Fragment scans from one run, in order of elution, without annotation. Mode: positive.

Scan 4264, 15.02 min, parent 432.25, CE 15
#Mass;RelativeIntensity
57.46;7
69.07;4
109.04;14
112.08;6
125.07;12
137.07;33
139.86;4
164.11;3
165.09;8
182.13;17
193.11;5
215.08;4
221.17;11
222.15;21
247.09;4
249.16;11
267.17;4
270.17;4
294.21;7
313.68;4
386.16;4
387.20;32
388.18;14
388.20;6
394.63;3
432.20;4
432.21;6
432.25;100

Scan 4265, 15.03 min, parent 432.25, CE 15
#Mass;RelativeIntensity
80.01;6
86.10;3
109.04;13
125.07;6
137.07;26
138.07;8
147.08;2
165.09;6
182.13;10
183.13;4
221.14;2
221.17;4
222.15;11
249.16;16
264.23;2
267.17;3
294.22;3
387.16;4
387.19;23
388.17;5
388.18;19
388.20;5
388.21;3
389.19;4
390.24;3
432.21;4
432.23;3
432.25;100

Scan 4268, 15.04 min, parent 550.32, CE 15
#Mass;RelativeIntensity
81.50;5
83.36;6
92.42;7
92.60;3
98.89;4
109.10;6
136.12;3
148.32;3
165.09;7
169.10;4
192.14;3
197.12;3
208.07;5
243.12;3
276.09;3
277.16;3
325.06;4
343.22;3
367.22;4
409.62;3
425.19;4
497.27;6
505.26;5
506.23;4
506.26;4
528.09;3
532.31;4
550.32;100

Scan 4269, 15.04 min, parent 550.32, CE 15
#Mass;RelativeIntensity
113.02;3
134.10;3
138.06;3
141.07;2
151.04;2
165.09;5
166.09;3
170.08;4
197.12;6
221.73;3
235.08;3
258.09;4
266.18;3
273.06;3
277.09;2
293.19;3
294.17;8
345.14;7
361.15;2
367.22;3
505.26;9
506.22;4
506.26;3
516.27;2
524.03;4
546.93;2
550.29;4
550.31;100

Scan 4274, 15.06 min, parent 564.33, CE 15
#Mass;RelativeIntensity
56.96;6
70.67;8
76.49;8
129.68;7
165.09;18
167.45;6
188.14;6
211.13;6
224.21;6
237.58;5
238.19;6
239.77;6
275.27;7
293.49;6
298.78;6
299.34;6
303.08;7
334.26;14
381.24;7
480.27;6
493.99;7
504.27;6
506.22;7
518.25;11
519.26;11
519.28;6
521.28;17
564.33;100

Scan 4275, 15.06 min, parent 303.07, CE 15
#Mass;RelativeIntensity
86.36;30
102.10;40
133.78;44
137.09;41
137.13;53
158.10;88
167.14;31
182.72;53
186.13;29
188.04;53
189.35;33
191.80;31
197.58;100
201.12;51
202.97;41
203.18;43
226.00;57
233.17;45
250.18;98
263.08;43
263.85;41
266.97;33
274.39;80
274.75;35
279.67;67
280.66;35
294.22;33

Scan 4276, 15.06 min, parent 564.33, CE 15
#Mass;RelativeIntensity
106.87;11
109.10;15
112.08;23
122.07;14
138.06;17
138.96;16
149.10;11
165.09;15
179.12;11
211.13;13
229.81;13
261.65;12
262.49;11
463.24;12
468.92;16
470.36;12
495.13;11
504.27;25
519.27;30
521.28;12
534.25;15
535.53;11
544.36;11
559.94;15
561.47;18
562.38;21
564.32;100
564.33;86

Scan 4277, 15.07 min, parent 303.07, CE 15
#Mass;RelativeIntensity
52.90;38
56.48;26
112.08;77
126.09;66
131.09;87
133.12;100
178.14;34
180.05;26
184.11;28
185.12;30
207.14;26
218.12;45
219.05;57
233.13;64
233.29;36
234.15;47
245.07;45
246.33;43
265.93;28
269.98;42
295.11;26
303.07;49

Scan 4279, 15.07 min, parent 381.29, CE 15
#Mass;RelativeIntensity
81.72;5
112.07;4
112.08;8
113.62;5
126.09;8
136.07;5
142.67;5
150.09;10
152.07;6
178.09;11
180.10;7
202.39;5
206.12;12
206.12;10
207.12;6
234.11;10
234.12;6
236.13;4
260.48;7
269.59;4
270.73;5
279.17;6
291.17;33
291.18;15
292.17;5
336.23;27
373.72;5
381.29;100

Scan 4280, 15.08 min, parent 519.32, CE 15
#Mass;RelativeIntensity
77.04;2
93.07;2
126.09;4
126.09;3
150.05;2
150.09;2
178.09;2
180.10;2
183.05;2
223.15;2
228.17;2
234.11;5
236.13;2
291.17;7
334.21;2
336.23;20
345.15;3
372.15;6
381.28;9
381.29;2
413.36;2
417.20;2
417.21;4
474.26;7
474.27;7
475.26;3
475.27;3
519.32;100

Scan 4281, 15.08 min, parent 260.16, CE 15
#Mass;RelativeIntensity
65.65;100
67.32;40
78.98;81
79.99;60
91.05;40
116.98;43
121.06;88
124.07;57
127.10;55
134.99;50
134.99;52
138.06;95
145.09;50
149.16;55
155.09;89
164.95;43
173.76;60
178.12;55
178.59;67
183.05;60
200.05;52
206.12;45
214.09;45
215.10;50
216.11;45
221.03;86
251.18;48
252.12;100

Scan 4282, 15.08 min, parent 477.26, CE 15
#Mass;RelativeIntensity
71.05;4
86.10;7
97.10;5
129.07;5
135.12;5
152.11;6
160.11;4
191.13;5
219.10;5
220.17;4
224.13;7
246.96;5
248.17;5
250.14;8
276.10;7
294.17;29
295.18;8
313.00;5
356.10;6
386.20;12
414.19;12
415.19;8
432.21;66
433.20;5
434.21;7
440.15;4
477.26;100
477.31;4

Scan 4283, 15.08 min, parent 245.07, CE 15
#Mass;RelativeIntensity
103.06;71
119.07;57
122.96;74
130.07;46
131.80;100
162.99;48

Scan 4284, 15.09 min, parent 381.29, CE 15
#Mass;RelativeIntensity
112.08;3
113.08;3
120.08;4
121.07;7
125.09;3
126.09;10
135.08;3
138.06;3
150.77;4
162.18;3
178.08;8
178.12;8
180.10;12
181.11;3
190.11;3
194.08;6
206.12;5
225.16;6
234.11;31
235.15;4
236.13;3
263.14;5
279.17;11
291.17;28
319.04;5
336.23;18
337.23;8
381.29;100

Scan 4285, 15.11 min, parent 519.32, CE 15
#Mass;RelativeIntensity
81.23;3
86.10;4
139.08;3
152.07;3
187.88;3
208.13;2
234.11;9
236.13;2
263.18;3
279.17;3
281.10;2
291.17;4
314.71;3
334.54;5
336.23;9
355.51;3
372.14;2
381.29;4
395.20;2
429.21;4
436.23;3
440.81;3
473.90;4
474.25;4
474.26;5
475.26;7
519.28;2
519.32;100

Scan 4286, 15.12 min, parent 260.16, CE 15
#Mass;RelativeIntensity
92.05;19
93.07;47
95.09;20
113.08;23
118.10;22
126.09;16
134.99;27
138.52;14
151.33;26
151.56;39
153.04;18
168.62;38
177.63;24
178.09;22
178.13;24
178.35;16
179.13;40
181.11;19
186.09;32
194.09;31
206.12;14
212.97;19
214.97;22
215.10;100
221.03;26
238.13;56
245.07;25
252.12;68

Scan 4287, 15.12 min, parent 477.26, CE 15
#Mass;RelativeIntensity
107.09;8
136.08;4
145.10;5
163.12;6
169.07;3
173.09;4
190.13;8
193.14;3
223.15;7
266.18;12
276.08;5
276.16;10
289.15;7
294.17;14
305.87;3
320.12;4
339.24;7
372.15;4
381.27;5
385.18;8
386.20;4
396.19;6
414.19;3
432.21;48
433.19;4
433.21;9
434.21;7
477.26;100

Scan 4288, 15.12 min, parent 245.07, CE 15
#Mass;RelativeIntensity
120.08;40
122.92;56
164.99;44
178.97;52
179.08;42
186.90;100
194.29;42
194.96;31
225.65;73

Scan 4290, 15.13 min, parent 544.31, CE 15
#Mass;RelativeIntensity
55.02;2
87.10;2
98.62;2
99.07;2
104.10;2
112.08;6
133.05;3
157.13;5
177.38;2
203.14;2
222.09;2
277.15;2
330.38;2
332.06;2
361.21;6
379.84;3
453.24;2
470.61;2
481.24;2
482.24;2
487.10;2
499.25;41
500.23;2
500.25;10
501.25;3
506.32;2
523.51;2
544.31;100

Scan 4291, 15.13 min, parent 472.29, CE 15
#Mass;RelativeIntensity
112.08;11
115.97;10
153.00;16
164.11;17
170.10;11
176.14;9
188.11;10
199.06;11
204.14;39
222.15;18
222.15;19
242.09;12
256.94;12
266.12;16
291.21;10
307.82;11
328.13;15
336.23;10
352.16;12
353.16;12
363.94;9
370.17;65
371.17;23
427.23;40
428.23;29
429.23;14
472.26;11
472.29;100

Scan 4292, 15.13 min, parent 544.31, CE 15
#Mass;RelativeIntensity
84.04;3
112.08;11
121.10;2
150.09;2
157.13;12
185.11;2
252.93;2
258.15;2
258.28;1
266.18;2
304.12;3
336.13;2
361.21;2
379.22;2
382.17;2
428.74;3
435.21;2
439.18;3
468.86;1
481.23;2
498.27;2
499.25;32
500.22;3
500.25;11
500.26;4
501.25;3
501.26;2
544.31;100

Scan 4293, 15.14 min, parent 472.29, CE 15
#Mass;RelativeIntensity
122.06;9
146.11;6
164.11;7
170.61;9
173.10;6
176.04;8
204.13;10
204.14;19
222.15;38
224.16;7
233.08;9
261.19;9
261.20;8
273.59;7
307.21;7
312.12;6
342.18;8
344.19;6
352.15;11
370.16;13
370.17;41
371.17;21
427.23;51
428.23;9
430.19;7
435.75;6
463.42;8
472.28;100

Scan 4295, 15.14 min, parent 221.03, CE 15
#Mass;RelativeIntensity
61.81;38
64.87;40
68.06;68
69.03;22
72.03;23
75.75;35
77.84;30
80.21;41
81.07;23
82.54;34
83.00;23
84.80;36
86.54;34
95.16;35
117.76;44
125.15;26
125.99;29
126.99;38
130.15;40
147.52;37
149.23;33
167.38;73
189.80;23
195.27;100
203.71;30
207.03;24
207.94;34
211.34;32

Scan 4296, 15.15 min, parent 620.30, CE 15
#Mass;RelativeIntensity
133.11;4
166.09;6
173.13;3
177.00;3
186.13;5
207.17;4
232.13;3
244.17;3
262.18;3
307.20;6
317.19;4
335.20;9
429.98;4
446.22;4
458.75;3
470.57;4
474.08;3
529.04;6
530.26;3
557.23;7
575.23;7
575.25;31
576.24;4
576.26;10
578.25;3
620.30;100
620.37;20
620.39;5

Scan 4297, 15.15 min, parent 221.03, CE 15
#Mass;RelativeIntensity
59.00;86
98.98;72
116.35;76
120.09;79
135.08;55
153.66;97
168.68;55
180.33;79
191.00;33
191.01;100
205.10;52
209.04;90

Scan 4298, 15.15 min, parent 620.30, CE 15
#Mass;RelativeIntensity
112.08;2
119.08;2
138.95;4
156.96;4
176.15;3
204.14;2
206.16;3
246.15;2
249.16;3
250.14;2
263.18;2
317.18;7
335.20;4
352.03;2
381.26;2
409.24;3
472.90;3
539.23;2
544.44;2
557.24;7
558.24;3
574.24;3
575.25;15
576.25;11
577.26;7
578.24;6
620.31;100
620.38;15

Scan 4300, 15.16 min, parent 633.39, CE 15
#Mass;RelativeIntensity
84.03;3
134.24;4
134.99;3
184.59;4
191.80;3
320.18;4
348.18;5
408.87;3
414.20;4
444.20;3
456.54;3
458.22;4
468.20;3
473.72;3
478.05;4
482.09;5
486.22;11
510.22;3
531.27;5
572.66;4
578.88;3
588.32;12
588.34;3
588.54;3
591.27;3
591.34;3
594.39;3
633.39;100

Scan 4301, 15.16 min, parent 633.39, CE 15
#Mass;RelativeIntensity
86.10;6
136.05;3
179.99;2
245.12;4
269.19;3
295.90;4
302.17;3
303.18;2
348.18;8
348.19;3
420.86;3
453.64;3
458.23;3
486.21;12
487.22;5
487.99;3
488.22;3
493.32;3
495.36;5
525.27;6
531.27;7
570.32;4
570.33;3
586.56;3
588.33;21
588.42;3
600.35;3
633.39;100

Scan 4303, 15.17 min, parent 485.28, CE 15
#Mass;RelativeIntensity
62.27;11
77.61;7
92.23;15
99.07;35
118.49;15
126.32;8
144.13;8
149.16;9
200.56;17
203.38;11
237.22;10
262.42;8
268.73;9
276.05;17
283.92;8
329.34;7
348.57;12
363.05;13
366.81;8
389.21;7
421.84;8
425.72;8
440.22;73
444.21;12
451.32;9
468.46;22
479.26;8
485.28;100

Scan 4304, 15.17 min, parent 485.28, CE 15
#Mass;RelativeIntensity
76.71;12
96.06;4
132.70;7
144.13;11
165.07;5
165.11;5
189.66;9
192.61;7
196.65;5
227.06;6
267.26;13
273.04;5
303.45;4
311.41;4
328.27;6
351.18;5
365.15;5
386.34;8
393.11;5
440.20;6
440.22;22
440.23;14
440.30;4
444.20;4
457.17;6
459.35;5
485.23;4
485.28;100

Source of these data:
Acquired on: Waters SYNAPT G2-S
